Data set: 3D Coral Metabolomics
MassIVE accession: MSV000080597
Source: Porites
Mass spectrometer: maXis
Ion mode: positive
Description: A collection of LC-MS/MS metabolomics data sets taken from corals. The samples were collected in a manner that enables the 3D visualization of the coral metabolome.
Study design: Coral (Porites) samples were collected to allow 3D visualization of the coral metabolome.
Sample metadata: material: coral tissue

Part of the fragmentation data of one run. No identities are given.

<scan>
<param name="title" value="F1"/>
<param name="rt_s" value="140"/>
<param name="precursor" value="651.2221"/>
<mz>337.103 338.116 204.092 336.938 246.128 344.970 378.386 235.078 552.674 261.032 339.122 393.013 237.810 450.207 403.118 522.939 353.191 549.147 552.941 308.160 244.098 373.038 494.256 516.093 338.012 425.060 474.929 433.987</mz>
<intensity>100 23 17 13 13 13 13 12 12 11 11 11 10 10 10 10 9 9 9 9 9 9 9 9 8 8 8 8</intensity>
</scan>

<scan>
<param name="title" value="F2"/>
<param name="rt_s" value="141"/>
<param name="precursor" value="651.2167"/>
<mz>337.107 338.105 348.010 575.623 92.027 557.108 523.034 197.987 198.110 283.100 447.983 459.040 365.140 366.943 284.872 436.878 597.071 335.837 428.917 459.155 500.893 450.224 158.931 518.919 449.155 585.985 164.836 176.069</mz>
<intensity>100 37 11 11 10 9 8 8 8 8 8 8 7 7 7 7 7 7 7 7 7 7 7 7 6 6 6 6</intensity>
</scan>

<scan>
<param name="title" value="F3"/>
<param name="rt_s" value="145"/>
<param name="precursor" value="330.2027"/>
<mz>149.060 105.034 192.899 89.898 77.037 170.063 97.130 259.826 170.094 256.024 173.127 171.010 173.099 191.081 146.056 192.929 311.211 200.023 150.061 205.115 229.073 167.005 197.917 217.082 256.071 214.830 152.185 160.874</mz>
<intensity>100 61 17 16 14 14 14 13 13 13 13 12 12 12 12 11 11 11 11 11 11 10 10 9 8 7 7 7</intensity>
</scan>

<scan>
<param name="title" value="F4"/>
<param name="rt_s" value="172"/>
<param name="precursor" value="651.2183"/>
<mz>337.105 338.109 307.194 180.072 169.051 166.017 575.109 581.289 213.120 339.110 355.110 402.172 313.163 372.945 337.158 196.142 236.127 523.939 536.246 318.153 465.240 645.216 649.140 187.107 336.661 376.223 292.127 634.326</mz>
<intensity>100 26 13 13 13 13 12 12 12 12 12 11 11 11 11 10 10 10 10 10 10 10 10 10 10 10 9 9</intensity>
</scan>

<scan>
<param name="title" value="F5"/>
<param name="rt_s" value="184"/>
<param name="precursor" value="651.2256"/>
<mz>337.107 338.109 200.135 340.157 263.143 214.131 338.154 367.042 468.208 487.031 181.111 399.113 166.053 173.094 277.112 413.242 472.169 604.193 176.064 528.769 184.163 391.194 284.996 155.080 340.190 535.363 622.050 193.100</mz>
<intensity>100 43 14 13 13 12 12 12 12 12 11 11 11 11 11 10 10 10 10 10 10 10 10 9 9 9 9 9</intensity>
</scan>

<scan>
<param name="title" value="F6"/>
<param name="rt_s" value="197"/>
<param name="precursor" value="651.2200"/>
<mz>337.105 338.108 177.113 235.108 462.817 541.238 286.145 186.094 444.062 554.999 313.005 298.948 469.244 574.127 246.103 173.127 96.124 257.167 330.999 501.000 213.120 393.029 170.109 155.068 328.897 337.176 482.269 199.107</mz>
<intensity>100 19 13 13 12 12 12 11 11 11 11 11 11 11 10 10 10 10 10 10 10 10 10 9 9 9 9 9</intensity>
</scan>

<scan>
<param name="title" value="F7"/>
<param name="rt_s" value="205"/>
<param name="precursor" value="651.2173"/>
<mz>337.104 338.105 207.084 325.234 484.910 73.015 635.338 136.090 133.087 212.054 542.094 111.076 155.080 339.114 454.354 574.008 358.219 574.246 267.872 333.168 339.149 188.076 207.053 279.183 311.217 374.144 561.146 229.115</mz>
<intensity>100 20 16 14 14 13 13 12 12 11 11 11 11 11 11 11 11 11 11 11 11 10 10 10 10 10 10 10</intensity>
</scan>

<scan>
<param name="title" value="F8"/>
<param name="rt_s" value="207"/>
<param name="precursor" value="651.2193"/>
<mz>337.106 338.112 240.170 121.082 120.078 633.130 231.045 649.307 355.174 649.429 119.947 618.965 515.682 185.095 136.074 201.118 225.178 267.114 483.169 528.107 337.208 536.209 401.989 230.154 337.161 443.196 570.195 593.298</mz>
<intensity>100 56 22 17 15 15 15 15 14 14 14 14 13 12 12 12 12 12 12 12 12 12 12 11 11 11 11 11</intensity>
</scan>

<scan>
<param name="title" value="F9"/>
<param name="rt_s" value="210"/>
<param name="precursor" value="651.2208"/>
<mz>337.107 338.110 339.105 407.059 390.212 263.146 194.950 259.077 243.131 441.156 182.041 337.734 587.320 472.869 310.212 482.130 301.142 531.236 229.223 299.096 433.127 450.085 217.135 319.041 146.068 242.081 278.029 284.916</mz>
<intensity>100 19 14 11 10 10 10 9 9 9 9 9 9 8 8 8 8 8 8 8 8 8 7 7 7 7 7 7</intensity>
</scan>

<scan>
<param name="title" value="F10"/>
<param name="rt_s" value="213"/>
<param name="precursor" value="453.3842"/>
<mz>453.386 436.373 435.373 451.367 216.173 84.045 95.053 215.168 408.327 213.129 303.052 102.858 409.331 109.101 233.077 169.033 267.116 308.251 169.097 197.993 331.169 229.154 237.161 238.977 285.238 435.090 147.113 180.173</mz>
<intensity>100 15 11 9 7 7 7 7 7 6 6 6 6 6 6 6 6 6 6 6 6 5 5 5 5 5 5 5</intensity>
</scan>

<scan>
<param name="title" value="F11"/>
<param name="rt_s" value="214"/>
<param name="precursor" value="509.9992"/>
<mz>321.125 338.151 485.218 468.191 292.139 337.104 322.122 439.212 339.157 424.198 277.132 141.062 287.027 395.488 245.072 295.046 365.127 334.174 479.245 341.199 349.157 175.084 240.167 383.184 478.175 185.111 208.101 264.137</mz>
<intensity>100 60 30 21 20 20 16 15 15 13 13 13 12 12 11 10 10 10 10 10 10 9 9 9 9 9 9 9</intensity>
</scan>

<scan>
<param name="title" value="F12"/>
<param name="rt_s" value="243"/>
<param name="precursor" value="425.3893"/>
<mz>425.388 423.375 104.110 199.090 111.055 134.096 152.998 324.227 397.379 120.079 155.065 157.099 182.193 409.412 348.875 409.147 114.043 183.120 215.127 243.208 204.137 382.662 270.222 288.105 261.028 133.115 95.045 242.997</mz>
<intensity>100 22 8 7 7 6 6 6 6 6 6 6 6 6 6 6 5 5 5 5 5 5 5 5 5 5 5 5</intensity>
</scan>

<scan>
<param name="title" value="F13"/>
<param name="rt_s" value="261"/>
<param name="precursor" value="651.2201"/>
<mz>337.105 338.110 309.138 313.152 275.984 259.019 243.177 289.132 549.272 423.168 432.233 277.134 453.042 482.487 379.368 574.941 539.039 175.121 183.120 227.086 245.121 473.145 164.920 322.961 334.207 437.148 363.281 576.157</mz>
<intensity>100 30 12 12 11 11 11 11 11 10 10 10 10 10 10 10 10 9 9 9 9 9 9 9 9 9 9 9</intensity>
</scan>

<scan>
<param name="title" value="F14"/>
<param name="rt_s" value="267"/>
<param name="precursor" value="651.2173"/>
<mz>337.105 220.062 264.871 425.376 338.108 491.035 309.135 601.095 540.092 263.159 451.229 583.198 370.734 549.231 357.110 293.022 472.575 140.077 168.062 327.184 649.130 243.019 425.093 471.189 557.188 142.938 315.200 319.215</mz>
<intensity>100 16 16 15 15 15 14 14 13 13 13 13 12 12 12 12 12 12 11 11 11 11 11 11 10 10 10 10</intensity>
</scan>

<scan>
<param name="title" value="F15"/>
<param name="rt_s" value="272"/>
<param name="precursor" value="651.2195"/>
<mz>337.105 338.109 251.001 130.071 424.061 482.903 337.281 385.183 317.675 367.911 353.210 614.291 311.204 299.110 429.164 446.218 437.797 446.142 477.002 277.261 297.068 335.167 563.112 336.989 497.949 503.081 506.242 414.018</mz>
<intensity>100 34 15 14 13 13 12 12 12 12 12 12 12 11 11 11 11 11 11 11 10 10 10 10 10 10 10 10</intensity>
</scan>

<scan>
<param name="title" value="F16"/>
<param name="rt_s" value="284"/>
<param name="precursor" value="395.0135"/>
<mz>173.096 318.973 375.218 337.113 157.092 195.128 144.095 91.053 211.100 378.331 156.905 131.081 168.036 108.080 392.914 290.096 301.190 361.136 273.188 356.298 291.160 326.235 274.128 143.085 301.227 333.052 207.101 347.313</mz>
<intensity>100 76 70 67 60 60 59 58 57 56 55 55 54 53 52 51 50 50 49 48 46 46 45 44 44 44 43 43</intensity>
</scan>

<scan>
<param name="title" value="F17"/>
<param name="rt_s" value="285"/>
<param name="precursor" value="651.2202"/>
<mz>337.108 338.112 445.853 353.087 397.161 337.182 263.107 406.113 628.776 270.219 379.907 162.066 506.877 116.069 176.072 367.152 368.285 551.184 149.029 329.287 476.815 245.087 361.994 398.886 446.903 114.935 335.163 491.145</mz>
<intensity>100 24 17 15 15 14 14 14 14 13 13 12 12 12 12 12 12 12 12 12 11 11 11 11 11 11 11 10</intensity>
</scan>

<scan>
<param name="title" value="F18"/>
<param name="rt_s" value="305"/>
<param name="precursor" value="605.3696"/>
<mz>148.114 289.190 261.198 204.100 376.902 379.244 421.078 343.121 455.919 73.077 115.088 293.226 165.818 198.211 214.006 243.124 544.100 333.927 300.166 524.190 540.115 492.176 518.878 141.088 292.270 349.179 337.106 377.072</mz>
<intensity>100 17 12 11 10 9 9 9 9 9 9 9 9 9 8 8 8 8 7 7 7 7 7 7 7 7 7 7</intensity>
</scan>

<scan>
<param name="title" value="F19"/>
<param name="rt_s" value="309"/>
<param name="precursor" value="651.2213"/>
<mz>337.105 338.114 233.067 290.912 338.161 323.895 310.103 378.103 270.082 301.103 467.043 115.045 337.165 463.001 492.997 369.900 386.139 317.888 417.208 415.265 648.442 339.160 593.303 343.995 441.227 367.103 296.102 266.137</mz>
<intensity>100 24 12 12 11 10 10 10 10 10 10 9 9 9 9 9 9 9 9 9 9 8 8 8 8 8 8 7</intensity>
</scan>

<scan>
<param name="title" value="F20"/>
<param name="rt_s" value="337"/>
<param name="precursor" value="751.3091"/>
<mz>437.193 438.197 337.106 287.185 481.209 579.345 500.155 627.048 142.945 402.109 689.099 559.095 561.278 577.280 328.977 439.197 490.124 536.177 246.065 426.882 593.085 628.970 330.073 249.024 434.987 173.114 365.129 340.964</mz>
<intensity>100 22 16 10 9 9 8 8 8 8 8 8 8 8 8 8 7 7 7 7 7 7 7 7 7 6 6 6</intensity>
</scan>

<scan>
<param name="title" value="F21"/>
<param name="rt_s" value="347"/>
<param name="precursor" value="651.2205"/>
<mz>337.105 338.108 68.905 351.110 548.970 434.244 423.316 538.269 149.089 175.034 465.232 279.004 649.206 559.245 648.290 295.114 569.179 159.023 252.170 323.151 571.287 163.075 363.194 126.992 337.146 503.134 613.428 211.007</mz>
<intensity>100 29 11 11 11 10 10 10 9 9 9 9 9 9 9 8 8 8 8 8 8 8 8 8 8 8 8 8</intensity>
</scan>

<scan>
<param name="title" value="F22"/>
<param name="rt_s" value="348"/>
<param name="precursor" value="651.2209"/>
<mz>337.106 338.106 131.088 339.113 524.167 537.254 484.817 577.217 251.089 274.187 302.211 359.111 472.813 156.952 649.434 236.952 264.919 113.060 307.117 156.990 220.089 338.136 339.193 459.121 561.142 423.303 209.140 340.971</mz>
<intensity>100 36 12 11 10 10 9 9 9 8 8 8 8 8 8 7 7 7 7 7 7 7 7 7 7 7 6 6</intensity>
</scan>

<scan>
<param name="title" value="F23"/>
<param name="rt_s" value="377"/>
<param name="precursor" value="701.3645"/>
<mz>337.105 387.249 338.109 388.249 339.117 563.149 603.273 300.262 491.099 321.235 266.056 337.796 268.132 313.220 572.062 382.223 339.190 489.305 525.305 187.112 338.176 123.042 135.007 232.852 624.348 668.400 184.071 321.837</mz>
<intensity>100 30 16 8 5 4 4 4 4 4 4 4 4 3 3 3 3 3 3 3 3 3 3 3 3 3 3 3</intensity>
</scan>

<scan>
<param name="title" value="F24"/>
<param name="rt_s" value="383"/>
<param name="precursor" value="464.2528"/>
<mz>464.255 140.037 121.069 428.275 400.281 320.249 223.134 160.118 171.041 175.052 134.061 306.119 142.948 303.118 380.302 295.060 307.003 420.172 448.248 331.212 397.102 173.099 447.251 219.005 437.194 188.062 183.080 443.195</mz>
<intensity>100 20 18 17 16 16 14 14 14 14 14 14 13 13 13 13 13 13 13 13 13 12 12 12 12 11 11 11</intensity>
</scan>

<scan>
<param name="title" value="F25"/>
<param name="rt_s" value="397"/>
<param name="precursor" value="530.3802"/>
<mz>530.382 227.148 357.146 512.365 137.056 109.105 428.102 195.136 304.292 335.178 419.183 371.166 448.227 337.182 499.044 512.450 515.091 288.162 411.312 330.055 117.959 311.217 471.327 80.950 327.241 450.262 394.227 205.067</mz>
<intensity>100 21 18 14 13 13 12 12 12 12 12 12 11 11 10 10 10 10 10 10 9 9 9 9 9 9 9 8</intensity>
</scan>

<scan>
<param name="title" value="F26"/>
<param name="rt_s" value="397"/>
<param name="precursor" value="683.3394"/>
<mz>357.148 371.161 373.231 358.156 335.164 463.270 326.220 337.106 353.168 345.293 357.083 365.999 372.163 405.308 539.140 405.159 434.289 444.249 373.151 133.103 448.160 94.075 374.132 174.953 622.536 629.204 467.932 294.231</mz>
<intensity>100 47 36 31 29 17 15 15 15 14 14 14 14 14 14 14 13 13 13 12 12 12 12 11 11 11 11 10</intensity>
</scan>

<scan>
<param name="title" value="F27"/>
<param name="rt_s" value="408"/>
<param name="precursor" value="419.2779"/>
<mz>419.277 293.135 169.040 333.168 126.067 203.110 81.070 357.140 83.087 326.881 132.092 134.107 149.026 360.147 233.076 112.048 187.077 241.191 389.188 257.045 303.280 155.083 387.155 142.058 254.280 380.857 363.175 378.200</mz>
<intensity>100 27 25 24 23 14 14 14 14 12 12 12 12 11 10 10 10 10 10 10 10 9 9 9 9 9 9 9</intensity>
</scan>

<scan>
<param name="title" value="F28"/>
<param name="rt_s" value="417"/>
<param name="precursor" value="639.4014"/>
<mz>639.401 337.102 486.306 621.394 485.303 462.244 547.342 581.361 176.030 273.152 507.334 519.332 623.417 242.285 329.244 330.139 450.271 498.366 305.146 323.191 375.191 449.306 371.163 452.294 251.234 280.091 421.258 442.280</mz>
<intensity>100 26 20 17 16 15 13 12 11 11 11 11 11 10 10 10 10 10 9 9 9 9 9 9 9 9 9 8</intensity>
</scan>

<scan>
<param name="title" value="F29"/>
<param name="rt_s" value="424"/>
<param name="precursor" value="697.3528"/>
<mz>391.107 392.108 369.125 371.163 328.231 327.232 337.101 409.118 392.178 395.171 329.177 329.209 437.227 343.228 391.163 561.476 645.226 149.053 483.274 120.887 278.762 619.218 372.102 227.139 349.178 454.249 306.084 393.117</mz>
<intensity>100 49 44 22 11 11 10 9 8 8 7 7 7 7 7 7 6 6 6 6 6 6 6 6 6 6 6 6</intensity>
</scan>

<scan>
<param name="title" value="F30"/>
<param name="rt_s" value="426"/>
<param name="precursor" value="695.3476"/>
<mz>391.107 327.230 392.110 369.121 372.168 371.162 337.099 350.183 409.123 329.217 330.167 325.209 328.278 149.072 290.252 219.179 326.156 212.839 288.929 323.147 328.108 109.103 325.166 123.078 326.282 216.205 328.236 481.148</mz>
<intensity>100 39 31 24 21 19 15 14 13 11 10 9 9 9 9 8 8 8 8 8 8 8 8 8 8 8 8 8</intensity>
</scan>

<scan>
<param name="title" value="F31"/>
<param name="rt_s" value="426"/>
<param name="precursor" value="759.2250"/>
<mz>391.108 392.112 370.130 369.127 409.120 393.116 371.133</mz>
<intensity>100 30 12 8 7 5 3</intensity>
</scan>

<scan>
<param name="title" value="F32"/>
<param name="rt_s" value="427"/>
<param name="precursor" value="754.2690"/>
<mz>369.126 370.128 391.108 371.131</mz>
<intensity>100 30 15 6</intensity>
</scan>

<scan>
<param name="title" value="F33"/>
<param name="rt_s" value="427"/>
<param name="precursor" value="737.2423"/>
<mz>369.127 371.159 365.129 370.134 372.164 337.103 185.087 176.067 165.148 149.138 150.011 312.699 316.383 104.104 523.067 392.124 365.197 393.206 477.354 489.314 462.223 364.218 371.215 735.514 319.073 369.870 135.051 391.106</mz>
<intensity>100 40 20 18 17 16 16 15 15 15 15 15 15 14 14 13 13 13 13 13 13 13 12 12 12 12 12 12</intensity>
</scan>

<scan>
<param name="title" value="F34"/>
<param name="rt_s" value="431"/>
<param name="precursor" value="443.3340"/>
<mz>443.337 179.147 109.105 182.105 209.048 130.164 215.180 167.025 260.172 315.111 387.214 241.092 385.136 441.217 203.070 241.154 389.160 106.050 216.012 134.075 259.147 136.933 323.119 423.254 142.948 364.305 213.129 312.147</mz>
<intensity>100 20 16 16 15 14 14 14 14 14 14 13 13 13 12 12 12 12 12 12 12 12 12 12 11 11 11 11</intensity>
</scan>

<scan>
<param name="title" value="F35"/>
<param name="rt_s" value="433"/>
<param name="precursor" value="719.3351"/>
<mz>371.164 373.161 719.333 372.169 387.136 370.133 149.133 641.420 686.383 321.274 510.132 87.101 302.921 390.189 135.122 123.078 311.227 207.136 529.231 349.198 273.122 470.327 371.260 579.642 337.121 685.370 123.120 277.141</mz>
<intensity>100 25 25 18 15 15 13 13 13 12 12 12 12 12 12 11 11 11 10 10 10 10 10 10 10 10 9 9</intensity>
</scan>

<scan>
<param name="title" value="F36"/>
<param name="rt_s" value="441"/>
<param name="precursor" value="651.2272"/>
<mz>337.102 338.103 357.246 337.036 178.119 338.143 397.130 240.056 323.158 353.185 179.179 357.335 324.177 339.111 139.062 315.161 348.210 345.157 537.213 297.174 429.102 361.186 616.342 464.191 434.248 613.340 649.535 269.132</mz>
<intensity>100 24 17 17 16 15 15 14 14 14 14 13 12 12 12 12 12 11 11 11 11 10 10 10 10 10 10 9</intensity>
</scan>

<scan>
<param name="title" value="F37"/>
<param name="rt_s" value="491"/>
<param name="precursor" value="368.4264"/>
<mz>368.424 107.086 149.102 115.964 175.118 105.076 227.089 230.136 259.147 201.127 247.161 94.077 98.884 201.169 187.131 188.120 327.137 354.156 324.324 351.229 151.116 192.094 223.131 271.099 226.080 308.293 124.046 153.092</mz>
<intensity>100 16 14 14 14 13 13 13 13 12 12 12 12 11 11 11 11 11 10 10 10 10 10 10 10 9 9 9</intensity>
</scan>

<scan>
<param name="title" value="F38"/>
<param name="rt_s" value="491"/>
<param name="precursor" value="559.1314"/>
<mz>301.214 302.216 358.068 299.058 205.135 224.067 286.010 225.069 513.347 258.961 439.271 197.093 116.069 310.083 226.068 276.969 445.274 97.884 133.087 229.079 155.088 227.040 287.010 261.784 527.385 140.072 168.075 268.999</mz>
<intensity>100 45 29 28 19 17 17 17 16 16 16 15 15 15 14 14 14 14 14 14 13 13 13 13 13 13 12 12</intensity>
</scan>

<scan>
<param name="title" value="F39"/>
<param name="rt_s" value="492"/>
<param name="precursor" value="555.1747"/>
<mz>301.213 299.065 356.070 302.217 280.161 225.044 281.052 209.008 116.056 371.140 161.151 138.068 227.041 301.259 303.019 372.911 164.923 357.068 401.260 175.150 178.011 277.065 140.070 373.103 403.314 510.334 553.350 201.110</mz>
<intensity>100 13 11 10 10 10 10 9 9 9 9 9 9 8 8 8 8 8 8 8 8 8 7 7 7 7 7 7</intensity>
</scan>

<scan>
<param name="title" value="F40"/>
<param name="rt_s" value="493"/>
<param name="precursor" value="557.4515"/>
<mz>301.212 302.214 355.068 237.148 197.118 381.198 159.121 208.032 413.266 368.888 426.048 131.068 224.103 415.289 499.329 308.174 100.994 281.213 142.936 276.239 542.316 202.134 248.920 407.307 116.073 278.168 290.136 382.309</mz>
<intensity>100 40 28 18 17 16 14 14 14 13 13 13 13 13 13 12 12 12 12 12 12 11 11 11 11 11 11 11</intensity>
</scan>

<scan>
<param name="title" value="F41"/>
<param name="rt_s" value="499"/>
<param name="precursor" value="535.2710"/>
<mz>535.269 506.228 507.275 434.253 227.107 405.204 424.315 295.023 467.262 205.093 451.343 265.143 344.286 151.074 258.003 502.301 93.073 220.124 282.278 448.206 508.273 504.120 532.827 351.289 533.318 177.160 181.087 434.207</mz>
<intensity>100 19 19 14 12 12 12 11 11 11 11 10 10 10 10 10 10 10 9 9 9 9 8 8 8 8 8 8</intensity>
</scan>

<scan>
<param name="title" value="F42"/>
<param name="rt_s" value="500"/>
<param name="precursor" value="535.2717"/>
<mz>535.272 497.275 203.079 433.193 249.143 141.091 141.126 189.015 453.237 387.363 447.208 533.395 107.086 437.257 300.318 363.172 374.018 197.082 181.084 281.293 437.219 419.236 446.306 121.062 199.150 203.156 508.282 267.124</mz>
<intensity>100 21 18 17 15 15 14 14 14 14 14 13 13 13 12 12 12 12 12 12 12 12 12 11 11 11 11 11</intensity>
</scan>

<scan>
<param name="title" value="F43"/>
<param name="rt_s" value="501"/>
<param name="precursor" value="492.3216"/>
<mz>363.172 307.109 308.114 123.094 251.098 420.250 251.050 308.150 314.932 140.082 164.934 149.014 365.281 279.071 286.286 354.305 207.099 220.121 265.214 419.241 165.061 421.224 446.260 135.118 269.057 364.176 452.217 116.065</mz>
<intensity>100 61 26 17 15 15 15 15 15 14 14 14 14 14 13 13 13 13 13 12 12 12 12 12 12 12 12 11</intensity>
</scan>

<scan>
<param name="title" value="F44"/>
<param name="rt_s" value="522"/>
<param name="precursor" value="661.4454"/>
<mz>375.215 207.097 376.215 157.124 658.462 449.259 297.887 168.013 120.106 175.134 177.110 341.251 353.165 173.054 152.973 459.275 640.449 152.006 187.118 438.321 378.221 516.513 659.435 337.104 227.020 379.868 134.034 192.193</mz>
<intensity>100 23 17 16 15 15 15 14 13 13 13 13 13 13 12 12 12 12 12 12 12 12 12 12 11 11 11 11</intensity>
</scan>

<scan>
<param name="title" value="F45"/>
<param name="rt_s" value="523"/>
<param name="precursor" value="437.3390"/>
<mz>437.340 232.006 135.123 136.991 174.013 243.289 417.269 353.240 173.020 250.079 109.103 124.973 376.162 71.944 211.106 267.846 177.113 333.256 392.170 112.999 134.073 201.014 199.009 300.280 164.928 219.117 243.115 142.098</mz>
<intensity>100 25 25 24 23 23 23 22 22 22 21 21 21 21 21 20 20 20 20 19 19 19 18 18 18 18 18 17</intensity>
</scan>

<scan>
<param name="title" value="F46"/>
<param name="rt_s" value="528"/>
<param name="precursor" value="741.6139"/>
<mz>741.610 380.315 337.106 381.330 323.208 353.222 625.084 395.310 196.862 80.949 365.131 699.807 396.311 429.333 216.922 116.070 155.182 224.005 409.316 466.700 448.931 222.994 489.917 739.790 536.928 732.870 382.316 739.368</mz>
<intensity>100 26 16 16 14 12 12 11 11 10 10 10 10 10 10 9 9 9 9 9 9 8 8 8 8 8 8 8</intensity>
</scan>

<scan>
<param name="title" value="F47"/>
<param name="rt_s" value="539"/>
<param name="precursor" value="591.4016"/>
<mz>305.174 306.176 307.177 219.105 337.102 355.384 589.398 135.004 102.068 426.274 151.113 573.417 385.190 464.006 310.308 207.090 260.040 143.185 305.221 228.898 516.965 172.127 295.162 394.298 400.293 523.239 541.358 244.847</mz>
<intensity>100 26 14 10 10 10 9 9 9 9 9 9 8 8 8 7 7 7 7 7 7 7 7 7 7 7 7 7</intensity>
</scan>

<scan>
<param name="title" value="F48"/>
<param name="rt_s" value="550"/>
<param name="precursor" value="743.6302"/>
<mz>743.627 116.075 380.318 381.321 711.666 353.274 273.079 259.938 284.288 480.481 337.101 643.198 207.107 344.773 407.315 234.030 425.376 244.835 543.141 71.053 259.108 397.237 647.303 352.146 708.488 95.053 253.134 221.069</mz>
<intensity>100 31 31 27 16 14 13 13 12 12 12 12 11 11 11 11 11 11 11 10 10 10 10 10 10 10 10 10</intensity>
</scan>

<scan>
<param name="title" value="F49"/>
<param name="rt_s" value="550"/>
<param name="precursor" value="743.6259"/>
<mz>743.628 380.316 381.319 337.108 439.387 399.331 407.290 156.995 116.073 89.060 219.161 203.034 123.080 336.317 408.338 423.112 301.148 341.107 185.132 302.802 354.331 405.337 741.613 80.952 709.409 244.963 312.256 204.174</mz>
<intensity>100 40 23 21 11 11 9 9 8 8 8 8 8 8 8 8 7 7 7 7 7 7 7 7 7 7 7 7</intensity>
</scan>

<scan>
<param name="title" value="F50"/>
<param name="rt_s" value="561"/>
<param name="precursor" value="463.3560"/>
<mz>197.090 93.073 161.098 83.089 461.338 261.179 208.067 268.125 139.112 392.300 237.893 137.086 157.104 270.324 299.264 322.130 108.086 460.348 121.115 123.045 280.913 463.352 156.097 175.053 229.040 329.745 147.122 161.136</mz>
<intensity>100 95 95 93 92 91 89 89 85 84 78 76 76 76 74 74 73 73 72 72 72 72 70 70 70 70 68 66</intensity>
</scan>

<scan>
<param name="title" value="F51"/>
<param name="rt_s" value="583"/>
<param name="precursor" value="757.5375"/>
<mz>473.289 337.102 474.297 475.290 115.075 757.538 302.983 311.288 173.134 211.062 125.096 175.134 305.172 171.127 279.878 473.361 109.105 96.087 183.056 474.908 753.494 258.824 338.105 125.080 147.120 187.161 102.905 214.167</mz>
<intensity>100 49 19 17 13 12 11 10 10 10 10 10 9 9 9 9 9 8 8 8 8 8 8 8 8 8 8 8</intensity>
</scan>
